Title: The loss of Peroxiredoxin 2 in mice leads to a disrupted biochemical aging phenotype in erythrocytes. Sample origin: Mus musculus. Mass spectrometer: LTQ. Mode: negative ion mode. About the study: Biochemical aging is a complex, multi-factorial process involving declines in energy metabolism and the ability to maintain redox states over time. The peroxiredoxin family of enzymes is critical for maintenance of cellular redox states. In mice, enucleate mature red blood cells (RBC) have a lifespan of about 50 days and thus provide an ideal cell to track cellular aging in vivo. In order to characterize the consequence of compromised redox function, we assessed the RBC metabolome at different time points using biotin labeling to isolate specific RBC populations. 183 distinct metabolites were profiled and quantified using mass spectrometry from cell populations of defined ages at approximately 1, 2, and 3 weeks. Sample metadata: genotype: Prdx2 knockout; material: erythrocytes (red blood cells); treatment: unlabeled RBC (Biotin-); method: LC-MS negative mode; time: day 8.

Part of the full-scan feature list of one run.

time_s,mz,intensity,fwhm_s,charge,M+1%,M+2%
41,654.5,1.8e4,4,-,-,-
41,272.9,1.8e4,6,-,-,-
41,650.4,1.8e4,3,-,-,-
41,384.7,1.8e4,2,-,-,-
41,431.7,1.8e4,3,-,-,-
41,830.2,1.7e4,3,-,-,-
41,526.7,1.7e4,4,1,55,-
41,626.5,1.7e4,3,-,-,-
41,406.7,1.7e4,6,-,-,-
41,425.7,1.6e4,1,-,-,-
41,616.6,1.6e4,5,-,-,-
41,715.1,1.6e4,3,-,-,-
41,513.6,1.6e4,4,-,-,-
41,509.6,1.5e4,3,-,-,-
41,689.7,1.5e4,3,-,-,-
41,505.6,1.5e4,3,-,-,-
41,565.0,1.5e4,4,-,-,-
41,145.1,5.4e5,5,-,-,-
41,161.0,2.7e5,5,-,-,-
41,228.8,2.0e5,5,1,24,-
41,244.8,1.9e5,5,1,9,16
41,266.8,9.0e4,3,-,-,-
41,350.7,8.1e4,3,1,27,-
41,366.7,6.7e4,3,-,-,-
41,344.6,6.4e4,3,1,19,-
41,450.5,6.0e4,2,-,-,-
41,456.6,5.0e4,4,-,-,-
41,534.5,4.8e4,2,-,-,-
41,312.6,4.6e4,4,-,-,-
41,484.5,4.3e4,3,-,-,-
41,129.1,4.2e4,5,-,-,-
41,260.8,3.8e4,5,-,-,-
41,472.5,3.7e4,3,-,-,-
41,382.7,3.6e4,3,-,-,-
41,554.6,3.4e4,3,-,-,-
41,350.0,3.3e4,3,-,-,-
41,466.5,3.2e4,2,-,-,-
41,604.2,3.1e4,2,1,59,-
41,537.0,2.8e4,6,-,-,-
41,179.0,2.7e4,4,-,-,-
41,423.8,2.6e4,2,-,-,-
41,492.6,2.6e4,3,-,-,-
41,502.3,2.6e4,2,-,-,-
41,404.7,2.6e4,2,-,-,-
41,444.5,2.5e4,5,-,-,-
41,572.5,2.4e4,4,-,-,-
41,568.3,2.4e4,4,-,-,-
41,622.6,2.4e4,2,-,-,-
41,646.8,2.4e4,3,-,-,-
41,610.2,2.3e4,3,-,-,-
41,640.4,2.3e4,2,-,-,-
41,256.8,2.3e4,3,-,-,-
41,677.0,2.3e4,2,-,-,-
41,493.7,2.3e4,4,-,-,-
41,819.1,2.2e4,3,-,-,-
41,366.0,2.2e4,4,-,-,-
41,407.7,2.2e4,5,-,-,-
41,419.7,2.2e4,2,-,-,-
41,523.6,2.1e4,4,-,-,-
41,601.9,2.1e4,4,-,-,-
41,648.6,2.1e4,2,-,-,-
41,524.9,2.0e4,3,-,-,-
41,571.6,2.0e4,3,-,-,-
41,594.2,1.9e4,2,-,-,-
41,474.1,1.9e4,3,-,-,-
41,503.5,1.9e4,3,-,-,-
41,636.3,1.8e4,3,-,-,-
41,660.2,1.8e4,4,-,-,-
41,386.2,1.8e4,3,-,-,-
41,943.5,1.7e4,3,-,-,-
41,653.1,1.7e4,3,-,-,-
41,676.1,1.7e4,3,-,-,-
41,548.6,1.7e4,5,-,-,-
41,668.4,1.7e4,3,-,-,-
41,509.0,1.6e4,4,-,-,-
41,705.6,1.6e4,3,-,-,-
41,542.5,1.6e4,3,-,-,-
41,378.4,1.6e4,3,-,-,-
41,392.8,1.5e4,5,-,-,-
41,643.3,1.5e4,4,-,-,-
41,687.3,1.5e4,3,-,-,-
41,749.7,1.5e4,4,-,-,-
42,212.8,9.8e4,3,-,-,-
42,328.6,7.6e4,4,1,20,-
42,372.5,5.0e4,3,-,-,-
42,106.5,4.0e4,3,-,-,-
42,491.6,3.1e4,5,-,-,-
42,495.8,2.9e4,3,-,-,-
42,488.0,2.9e4,2,-,-,-
42,163.1,2.8e4,5,-,-,-
42,437.7,2.7e4,4,-,-,-
42,720.5,2.6e4,3,-,-,-
42,637.4,2.6e4,4,-,-,-
42,659.4,2.4e4,2,-,-,-
42,540.7,2.4e4,5,-,-,-
42,516.5,2.4e4,4,-,-,-
42,447.9,2.3e4,4,-,-,-
42,575.5,2.2e4,4,-,-,-
42,504.4,2.2e4,2,-,-,-
42,705.1,2.1e4,4,-,-,-
42,497.1,2.1e4,2,-,-,-
42,607.9,2.1e4,4,-,-,-
42,579.9,2.0e4,6,-,-,-
42,553.6,2.0e4,4,-,-,-
42,536.0,2.0e4,3,-,-,-
42,620.4,2.0e4,2,-,-,-
42,511.7,2.0e4,4,-,-,-
42,652.2,1.9e4,3,-,-,-
42,545.5,1.8e4,3,-,-,-
42,716.2,1.7e4,3,-,-,-
42,719.5,1.7e4,3,-,-,-
42,673.8,1.7e4,3,-,-,-
42,691.7,1.6e4,4,-,-,-
42,669.1,1.6e4,3,-,-,-
42,710.8,1.6e4,6,-,-,-
42,189.1,1.6e4,3,-,-,-
42,726.2,1.6e4,4,-,-,-
42,842.5,1.6e4,3,-,-,-
42,796.6,1.5e4,4,-,-,-
42,606.1,1.5e4,5,-,-,-
42,699.7,1.5e4,3,-,-,-
42,672.5,1.5e4,3,-,-,-
42,739.6,1.5e4,5,-,-,-
42,285.9,9.9e4,4,1,19,17
42,453.6,7.1e4,3,-,-,-
42,276.1,4.9e4,2,-,-,-
42,222.1,4.1e4,3,-,-,-
42,124.2,3.5e4,4,-,-,-
42,475.7,3.4e4,3,-,-,-
42,469.2,2.9e4,6,-,-,-
42,577.8,2.8e4,4,-,-,-
42,391.7,2.7e4,4,-,-,-
42,589.7,2.6e4,5,-,-,-
42,569.3,2.5e4,2,-,-,-
42,122.3,2.2e4,13,-,-,-
42,474.7,2.2e4,3,-,-,-
42,536.5,2.2e4,3,-,-,-
42,224.2,2.1e4,4,-,-,-
42,663.7,2.1e4,3,-,-,-
42,717.1,2.0e4,3,-,-,-
42,312.1,2.0e4,5,-,-,-
42,428.3,2.0e4,2,-,-,-
42,559.8,1.9e4,5,-,-,-
42,693.8,1.9e4,4,-,-,-
42,821.6,1.8e4,2,-,-,-
42,688.8,1.8e4,2,-,-,-
42,558.7,1.7e4,4,-,-,-
42,683.2,1.7e4,4,-,-,-
42,905.8,1.7e4,3,-,-,-
42,533.5,1.7e4,4,-,-,-
42,606.6,1.5e4,3,-,-,-
42,723.1,1.5e4,3,-,-,-
42,632.3,1.5e4,4,-,-,-
42,552.8,1.5e4,5,-,-,-
43,186.1,1.1e6,3,1,8,3
43,151.0,2.7e5,3,1,7,-
43,185.2,2.4e5,3,-,-,-
43,270.0,1.9e5,4,1,11,8
43,232.1,1.4e5,3,1,16,-
43,373.0,9.6e4,3,1,30,23
43,292.0,5.1e4,5,-,-,-
43,395.1,4.6e4,3,-,-,-
43,184.3,4.0e4,3,-,-,-
43,394.0,3.1e4,2,-,-,-
43,268.0,3.0e4,4,-,-,-
43,600.9,2.6e4,2,-,-,-
43,298.0,2.3e4,2,-,-,-
43,291.2,2.3e4,3,-,-,-
43,684.4,2.3e4,3,-,-,-
43,183.2,2.2e4,5,-,-,-
43,254.1,2.1e4,3,-,-,-
43,409.8,2.0e4,4,-,-,-
43,331.7,2.0e4,3,-,-,-
43,375.9,1.9e4,3,-,-,-
43,690.5,1.9e4,3,-,-,-
43,709.4,1.7e4,4,-,-,-
43,167.2,1.6e4,4,-,-,-
43,703.9,1.6e4,2,-,-,-
43,808.8,1.6e4,4,-,-,-
43,765.9,1.6e4,4,-,-,-
43,269.1,6.3e4,3,-,-,-
43,150.3,4.9e4,4,-,-,-
43,353.8,4.6e4,4,-,-,-
43,411.0,4.2e4,4,-,-,-
43,494.7,3.5e4,5,-,-,-
43,578.7,3.1e4,4,-,-,-
43,372.0,2.7e4,4,-,-,-
43,433.1,2.5e4,2,-,-,-
43,413.1,2.4e4,2,-,-,-
43,313.8,2.0e4,3,-,-,-
43,452.9,2.0e4,2,-,-,-
43,559.1,1.8e4,4,-,-,-
43,631.6,1.8e4,5,-,-,-
43,697.5,1.7e4,4,1,49,-
43,640.8,1.7e4,2,-,-,-
43,824.6,1.7e4,2,-,-,-
43,385.7,1.6e4,3,-,-,-
43,678.8,1.5e4,4,-,-,-
44,369.8,5.1e4,4,1,28,-
44,252.0,4.1e4,4,-,-,-
44,469.7,3.0e4,6,-,-,-
44,285.1,2.6e4,4,-,-,-
44,639.6,2.5e4,5,-,-,-
44,556.7,2.2e4,3,-,-,-
44,128.2,2.7e4,2,-,-,-
44,149.1,1.5e4,14,-,-,-
45,429.1,1.7e4,4,1,21,-
45,173.1,5.6e4,4,-,-,-
46,154.1,2.2e4,3,-,-,-
46,130.2,2.0e4,3,-,-,-
46,328.1,9.2e4,3,1,17,-
46,344.1,5.0e4,3,1,16,-
46,152.6,2.9e4,2,-,-,-
46,355.1,2.9e4,3,-,-,-
47,306.1,1.1e6,2,1,12,6
47,409.1,6.1e4,2,1,21,-
47,612.8,4.5e4,2,1,22,18
47,225.8,3.2e4,3,-,-,-
47,114.2,1.6e4,3,-,-,-
47,207.2,1.5e4,5,-,-,-
47,207.9,5.3e4,3,1,13,10
48,346.1,1.4e5,3,1,12,3
49,311.9,1.7e4,3,1,14,12
50,228.0,1.2e5,3,-,-,-
57,263.8,7.0e4,2,1,12,2
58,150.4,2.2e4,10,-,-,-
67,151.0,3.7e5,3,1,7,5
73,168.1,7.9e4,2,1,12,-
73,455.0,4.2e4,2,1,24,14
75,135.0,2.5e4,3,-,-,-
76,107.0,1.2e5,133,-,-,-
79,661.8,3.9e5,2,1,24,5
84,218.1,7.2e4,2,1,13,3
84,194.8,3.2e4,2,1,10,-
84,178.9,2.4e4,2,1,15,-
84,133.2,7.6e5,2,1,8,-
86,99.2,5.1e4,2,-,-,-
92,138.1,4.3e4,2,-,-,-
103,121.1,5.3e4,6,-,-,-
108,435.0,1.7e4,2,1,25,-
113,172.2,5.6e5,2,1,10,1
113,233.7,2.5e4,2,1,11,-
114,171.2,2.8e4,3,-,-,-
129,208.1,1.9e6,2,1,13,2
129,417.0,2.9e5,2,1,26,5
129,416.1,5.9e4,2,-,-,-
129,253.9,5.5e4,2,-,-,-
129,625.7,5.1e4,2,1,43,12
129,255.2,1.9e4,3,-,-,-
129,625.0,1.7e4,2,-,-,-
129,207.4,2.2e5,3,-,-,-
134,359.1,2.0e4,2,1,21,4
160,122.9,1.2e5,227,-,-,-
162,145.0,2.6e4,43,-,-,-
173,213.1,3.2e4,3,-,-,-
173,274.8,1.8e4,2,1,6,-
174,259.7,9.4e4,2,1,21,-
174,398.7,7.2e4,2,1,26,23
174,234.0,1.7e4,2,1,18,-
174,198.1,2.5e6,2,1,10,-
174,200.1,8.0e5,2,1,10,1
174,396.8,1.4e5,2,1,29,-
174,243.8,4.5e4,2,1,12,-
174,261.7,2.9e4,2,1,13,-
174,259.1,2.7e4,3,-,-,-
174,245.8,1.5e4,2,1,15,7
188,486.7,4.2e4,2,1,26,-
188,484.7,2.0e4,2,1,44,-
188,488.7,1.7e4,2,1,25,5
188,242.0,4.1e5,2,1,14,-
188,244.0,3.8e5,2,1,10,1
188,303.7,2.0e4,2,-,-,-
211,106.5,1.8e4,3,-,-,-
221,143.2,2.3e4,3,-,-,-
233,99.2,1.7e4,70,-,-,-
238,106.5,1.9e4,9,-,-,-
244,158.3,3.5e6,2,1,9,1
244,204.1,2.5e4,2,1,24,13
244,219.1,1.5e4,3,-,-,-
244,157.5,7.0e5,2,-,-,-
244,156.4,6.4e4,3,-,-,-
244,219.9,2.0e4,2,1,14,8
246,106.5,3.0e4,11,-,-,-
246,604.1,2.4e4,4,1,30,11
247,143.2,1.8e5,2,1,13,-
247,664.2,2.2e4,2,1,46,18
263,512.2,9.0e4,2,1,25,10
263,106.4,2.7e4,13,-,-,-
263,228.9,2.4e4,5,1,13,-
268,361.9,1.6e4,2,1,19,-
268,347.9,3.3e4,3,1,37,-
275,106.4,2.9e4,9,-,-,-
277,211.1,1.6e4,2,-,-,-
277,157.2,6.9e4,2,-,-,-
279,293.1,2.4e5,2,1,19,3
282,243.2,3.0e5,2,1,15,2
283,375.0,1.5e4,2,1,30,-
285,305.1,3.9e4,2,1,24,4
288,424.7,4.3e4,2,-,-,-
288,362.9,2.1e4,2,1,20,-
292,313.2,3.9e4,2,1,19,-
293,145.0,5.0e4,125,-,-,-
296,190.3,5.9e6,2,1,10,1
296,188.5,1.3e5,2,-,-,-
296,381.0,3.3e4,1,1,26,-
296,236.1,2.7e4,2,1,19,-
296,189.5,1.6e6,2,-,-,-
296,257.2,1.7e4,2,1,18,-
296,250.9,1.6e4,2,-,-,-
297,106.2,1.6e4,2,-,-,-
298,297.2,6.4e4,2,1,18,-
298,171.2,4.8e4,2,-,-,-
301,645.1,3.8e4,2,1,34,-
301,474.7,7.4e4,2,1,10,-
301,412.8,3.6e4,2,-,-,-
302,277.1,1.6e4,3,-,-,-
303,257.2,1.5e4,2,1,20,-
304,211.1,2.0e4,2,-,-,-
304,447.1,1.6e4,2,1,23,-
304,271.2,4.4e4,2,1,19,6
304,330.2,2.7e4,2,-,-,-
304,279.2,2.1e4,2,1,18,-
304,292.0,1.9e4,2,-,-,-
305,106.0,1.6e4,2,-,-,-
305,299.1,1.5e4,2,1,20,-
305,339.2,3.9e4,2,1,28,-
307,377.8,1.9e4,2,1,22,-
307,338.2,1.9e4,3,-,-,-
307,341.2,1.9e4,3,-,-,-
307,277.1,1.7e5,2,1,18,-
307,185.1,3.4e4,9,-,-,-
308,149.2,3.2e4,2,-,-,-
308,249.2,9.2e4,1,1,17,7
308,310.9,5.0e4,1,-,-,-
308,194.1,2.3e4,2,1,21,-
309,742.2,4.2e4,2,1,55,16
310,362.8,1.5e4,3,1,35,-
310,317.2,1.3e5,1,-,-,-
310,726.3,4.4e4,3,1,38,16
310,367.2,3.2e4,3,1,24,-
310,266.4,1.5e4,2,-,-,-
312,402.1,2.0e4,2,-,-,-
313,381.3,1.3e5,3,1,20,4
313,222.4,2.0e4,2,-,-,-
313,199.2,2.6e5,2,1,13,2
314,330.6,2.4e4,6,-,-,-
314,478.0,1.5e4,3,-,-,-
314,646.1,1.7e5,2,1,41,10
314,632.1,3.7e4,2,1,38,-
314,322.5,3.2e4,2,-,-,-
314,315.5,1.6e4,2,-,-,-
315,456.5,2.4e5,2,1,18,6
315,413.0,4.1e4,2,-,-,-
315,269.4,2.2e4,2,-,-,-
315,474.6,1.8e4,2,1,18,18
315,412.7,4.0e4,4,-,-,-
315,395.3,1.5e4,3,-,-,-
316,265.2,3.4e4,2,1,19,-
316,175.1,1.5e4,11,-,-,-
316,791.6,1.5e4,3,-,-,-
316,297.3,4.8e4,3,1,30,-
316,250.5,1.6e4,3,-,-,-
316,296.4,1.6e4,3,-,-,-
317,225.2,2.6e4,2,-,-,-
317,854.3,1.1e5,10,1,61,-
317,273.8,3.0e4,2,-,-,-
317,744.3,1.9e4,3,-,-,-
318,213.2,3.9e7,2,1,14,1
318,426.9,4.2e6,2,1,16,3
318,426.1,4.3e5,2,-,-,-
318,259.0,2.9e5,2,1,17,5
318,274.7,6.7e4,1,-,-,-
318,113.1,3.6e4,56,-,-,-
318,561.3,3.1e4,2,-,-,-
318,272.9,3.0e4,2,-,-,-
318,776.1,2.4e4,3,1,53,-
318,875.4,2.2e4,2,-,-,-
318,439.4,2.2e4,3,1,44,-
318,328.4,2.2e4,2,-,-,-
318,325.8,1.8e4,3,-,-,-
318,532.1,1.7e4,2,1,26,-
318,369.0,1.7e4,2,-,-,-
318,280.2,1.7e4,1,-,-,-
318,421.0,1.7e4,2,-,-,-
318,778.0,1.6e4,4,-,-,-
318,338.8,4.1e4,4,-,-,-
318,446.5,2.6e4,2,-,-,-
318,347.3,2.1e4,2,-,-,-
318,299.2,8.3e4,2,-,-,-
318,277.2,5.4e4,3,-,-,-
318,822.2,1.7e4,20,-,-,-
318,790.7,1.6e4,4,-,-,-
318,834.0,1.6e4,3,-,-,-
318,460.6,1.5e4,2,-,-,-
318,866.1,1.5e4,7,-,-,-
319,399.1,1.7e4,2,-,-,-
319,359.2,1.6e4,2,1,33,-
319,409.3,1.8e4,3,-,-,-
320,311.2,1.2e5,2,1,19,11
320,372.7,5.1e4,2,1,20,-
